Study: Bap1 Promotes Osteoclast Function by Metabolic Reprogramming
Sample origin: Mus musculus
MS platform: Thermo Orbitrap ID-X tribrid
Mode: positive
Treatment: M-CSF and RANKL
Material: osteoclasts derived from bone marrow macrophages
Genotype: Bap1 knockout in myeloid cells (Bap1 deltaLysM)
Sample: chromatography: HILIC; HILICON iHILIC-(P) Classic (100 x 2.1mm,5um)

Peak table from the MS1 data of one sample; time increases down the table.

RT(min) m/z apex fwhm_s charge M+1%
8.12 484.117 4.9e4 9 1 19
8.12 68.240 4.6e4 9 - -
8.12 617.948 2.5e4 15 - -
8.12 153.289 1.9e4 9 - -
8.12 618.324 1.8e4 11 - -
8.12 68.350 1.5e4 9 - -
8.12 153.291 1.4e4 9 - -
8.12 823.427 1.3e4 18 3 169
8.12 667.171 1.3e4 9 - -
8.12 68.351 1.3e4 9 - -
8.12 309.138 1.1e4 15 - -
8.12 158.165 1.0e4 18 - -
8.12 146.165 9.8e3 13 - -
8.12 122.099 7.8e3 30 - -
8.12 114.055 5.6e3 60 - -
8.12 930.725 5.5e3 7 - -
8.12 391.146 4.4e3 9 - -
8.12 187.108 4.1e3 26 - -
8.15 102.128 1.3e5 18 - -
8.15 171.113 1.1e5 30 - -
8.15 214.091 3.9e4 37 - -
8.15 68.240 3.4e4 9 - -
8.15 669.079 2.6e4 9 - -
8.15 919.234 2.4e4 7 2 66
8.15 173.480 2.0e4 11 - -
8.15 308.081 2.0e4 9 - -
8.15 226.180 1.4e4 150 - -
8.15 671.074 1.2e4 9 - -
8.15 100.051 1.1e4 39 - -
8.15 613.217 1.0e4 7 - -
8.15 194.118 9.5e3 125 - -
8.15 144.984 8.4e3 9 - -
8.15 199.181 8.3e3 95 - -
8.15 234.206 7.0e3 22 - -
8.15 211.133 6.7e3 49 - -
8.15 203.184 6.0e3 28 - -
8.15 155.081 4.8e3 16 - -
8.18 789.123 7.9e4 11 1 23
8.18 556.138 4.5e4 9 1 17
8.18 316.162 2.1e4 9 - -
